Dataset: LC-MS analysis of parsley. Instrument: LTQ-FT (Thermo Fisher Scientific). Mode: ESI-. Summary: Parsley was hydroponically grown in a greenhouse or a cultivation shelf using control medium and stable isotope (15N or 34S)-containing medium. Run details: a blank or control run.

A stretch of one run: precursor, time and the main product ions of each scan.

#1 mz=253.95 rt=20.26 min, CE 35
{"Mz": [140.35,207.84,209.11,210.02,215.90,217.89,235.99],
 "ab": [5,100,4,6,10,44,75]}

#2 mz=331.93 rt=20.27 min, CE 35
{"Mz": [161.11,234.69,235.97,239.86,285.92,303.66],
 "ab": [6,4,5,9,100,7]}

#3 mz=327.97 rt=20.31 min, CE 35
{"Mz": [235.91,281.91,283.89],
 "ab": [14,100,4]}

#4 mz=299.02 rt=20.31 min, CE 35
{"Mz": [253.08],
 "ab": [100]}

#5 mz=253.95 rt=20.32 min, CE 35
{"Mz": [164.04,207.11,208.03,217.83,223.33,225.60,236.04,254.19],
 "ab": [3,32,100,50,7,3,58,3]}

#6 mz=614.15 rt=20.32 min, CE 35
{"Mz": [467.93,525.91,567.84,572.86,581.79,595.38,607.23],
 "ab": [26,46,100,30,22,52,70]}

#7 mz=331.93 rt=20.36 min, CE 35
{"Mz": [239.84,286.01,288.08],
 "ab": [7,100,5]}

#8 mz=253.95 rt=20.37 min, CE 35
{"Mz": [207.10,207.92,208.64,210.03,215.84,217.95,235.99,238.04],
 "ab": [32,100,3,7,17,50,51,6]}

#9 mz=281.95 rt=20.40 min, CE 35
{"Mz": [235.98],
 "ab": [100]}

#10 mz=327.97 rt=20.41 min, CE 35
{"Mz": [235.88,256.18,281.90,283.99],
 "ab": [17,7,100,4]}

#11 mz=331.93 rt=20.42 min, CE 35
{"Mz": [239.98,286.05,302.19,314.10],
 "ab": [27,100,3,11]}

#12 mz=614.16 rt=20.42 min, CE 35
{"Mz": [524.03,545.90,552.97,568.20,570.61,583.83,588.51,590.93,595.80,596.92,604.25,614.32],
 "ab": [28,17,14,36,7,16,92,100,80,30,23,13]}

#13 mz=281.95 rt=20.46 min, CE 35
{"Mz": [235.95],
 "ab": [100]}

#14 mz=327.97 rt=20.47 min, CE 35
{"Mz": [235.94,282.02,283.04],
 "ab": [20,100,4]}

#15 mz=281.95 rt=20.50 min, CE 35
{"Mz": [235.96,263.81],
 "ab": [100,4]}

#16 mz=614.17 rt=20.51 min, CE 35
{"Mz": [523.74,567.94,568.71,570.12,582.51,590.80,596.29,599.03,606.81],
 "ab": [20,26,72,19,100,39,35,12,37]}

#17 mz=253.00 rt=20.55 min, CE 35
{"Mz": [207.04],
 "ab": [100]}

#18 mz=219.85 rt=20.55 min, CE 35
{"Mz": [163.99,173.69,175.05,175.80,177.96,184.21,201.85,204.81,219.83],
 "ab": [4,13,4,10,7,6,100,46,11]}

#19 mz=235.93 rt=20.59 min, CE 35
{"Mz": [145.87,147.96,191.80,221.05],
 "ab": [100,5,59,35]}

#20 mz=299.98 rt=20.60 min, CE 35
{"Mz": [155.01,231.98,252.93,253.98,254.90,256.04,284.15],
 "ab": [4,4,14,100,5,14,5]}

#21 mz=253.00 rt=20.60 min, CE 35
{"Mz": [206.99],
 "ab": [100]}

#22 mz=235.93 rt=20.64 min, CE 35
{"Mz": [145.90,147.83,191.91,220.40,221.06],
 "ab": [100,4,55,4,18]}

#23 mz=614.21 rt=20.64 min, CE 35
{"Mz": [565.86,567.65,573.59,590.88,596.66,597.29],
 "ab": [20,29,37,42,9,100]}

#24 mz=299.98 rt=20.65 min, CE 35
{"Mz": [228.01,231.75,253.30,254.10,255.99,264.04,268.03,281.30,282.24],
 "ab": [3,3,29,100,15,4,6,6,18]}

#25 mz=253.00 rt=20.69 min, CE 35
{"Mz": [207.04],
 "ab": [100]}

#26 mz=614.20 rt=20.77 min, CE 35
{"Mz": [437.91,502.40,550.57,569.08,576.76,588.47,595.69,597.10,605.23],
 "ab": [30,8,18,17,65,47,100,46,39]}

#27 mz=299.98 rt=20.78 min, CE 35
{"Mz": [211.73,231.80,253.10,254.14,255.89,281.88],
 "ab": [3,4,6,100,11,8]}

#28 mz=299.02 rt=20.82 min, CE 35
{"Mz": [252.99],
 "ab": [100]}

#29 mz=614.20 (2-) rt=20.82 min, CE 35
{"Mz": [452.06,523.98,525.90,551.87,567.82,578.16,590.71,594.94,595.63,614.16],
 "ab": [85,25,53,8,15,31,100,34,93,46]}

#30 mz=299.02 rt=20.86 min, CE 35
{"Mz": [253.10],
 "ab": [100]}

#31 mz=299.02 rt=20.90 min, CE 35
{"Mz": [253.02],
 "ab": [100]}

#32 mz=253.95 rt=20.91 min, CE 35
{"Mz": [158.97,169.06,207.12,207.96,209.86,215.69,217.90,236.00],
 "ab": [4,3,28,100,6,8,53,64]}

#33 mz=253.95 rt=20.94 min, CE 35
{"Mz": [119.89,166.10,206.96,208.06,211.34,215.87,217.94,223.94,235.92],
 "ab": [3,4,26,100,3,10,38,4,37]}

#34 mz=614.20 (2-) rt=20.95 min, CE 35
{"Mz": [378.06,568.33,569.04,570.49,590.86,591.65,595.84,604.32],
 "ab": [12,33,14,13,100,18,29,13]}

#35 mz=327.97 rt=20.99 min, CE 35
{"Mz": [234.01,235.99,282.04],
 "ab": [4,18,100]}

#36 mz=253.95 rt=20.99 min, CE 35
{"Mz": [154.02,193.94,207.09,208.07,217.96,236.05],
 "ab": [5,5,49,100,67,54]}

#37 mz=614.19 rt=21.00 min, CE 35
{"Mz": [270.08,501.70,526.14,567.93,578.82,595.71,596.80,604.61],
 "ab": [34,24,15,98,100,76,72,45]}

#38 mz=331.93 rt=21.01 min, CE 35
{"Mz": [240.06,285.91,288.15,313.84],
 "ab": [7,100,5,3]}

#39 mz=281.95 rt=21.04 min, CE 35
{"Mz": [236.00],
 "ab": [100]}

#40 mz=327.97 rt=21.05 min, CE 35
{"Mz": [235.98,281.92,283.64,299.77],
 "ab": [16,100,4,6]}

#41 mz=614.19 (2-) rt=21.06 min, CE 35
{"Mz": [195.33,525.91,546.85,567.81,573.38,577.87,581.74,596.81],
 "ab": [18,67,28,100,8,17,48,11]}

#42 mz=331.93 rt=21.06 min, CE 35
{"Mz": [238.89,239.98,270.50,272.16,285.92,288.02],
 "ab": [7,16,3,5,100,4]}

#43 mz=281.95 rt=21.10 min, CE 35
{"Mz": [235.88,238.08,245.80],
 "ab": [100,4,3]}

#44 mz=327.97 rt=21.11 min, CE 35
{"Mz": [236.02,281.95,283.49,299.45],
 "ab": [19,100,5,7]}

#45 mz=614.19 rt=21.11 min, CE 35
{"Mz": [423.52,490.49,525.82,552.70,557.04,567.69,569.26,570.13,570.75,591.32,595.59,596.59,600.31],
 "ab": [55,63,24,4,8,30,100,13,11,26,19,11,64]}

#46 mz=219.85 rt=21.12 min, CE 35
{"Mz": [146.05,172.86,175.00,175.74,190.02,201.83,202.93,204.73],
 "ab": [10,5,5,7,3,100,3,65]}

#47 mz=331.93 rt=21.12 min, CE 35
{"Mz": [239.93,256.90,283.82,285.98,288.17,313.86],
 "ab": [8,4,3,100,5,6]}

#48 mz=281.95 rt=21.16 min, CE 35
{"Mz": [235.89,263.82],
 "ab": [100,4]}

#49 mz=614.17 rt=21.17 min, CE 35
{"Mz": [469.86,513.64,567.94,568.73,578.01,583.23,595.65,596.35,605.97],
 "ab": [10,15,39,13,11,52,20,51,100]}

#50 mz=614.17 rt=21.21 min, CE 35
{"Mz": [547.15,551.91,568.08,580.31,599.84,605.44],
 "ab": [7,15,18,46,100,33]}

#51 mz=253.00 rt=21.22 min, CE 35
{"Mz": [206.98],
 "ab": [100]}
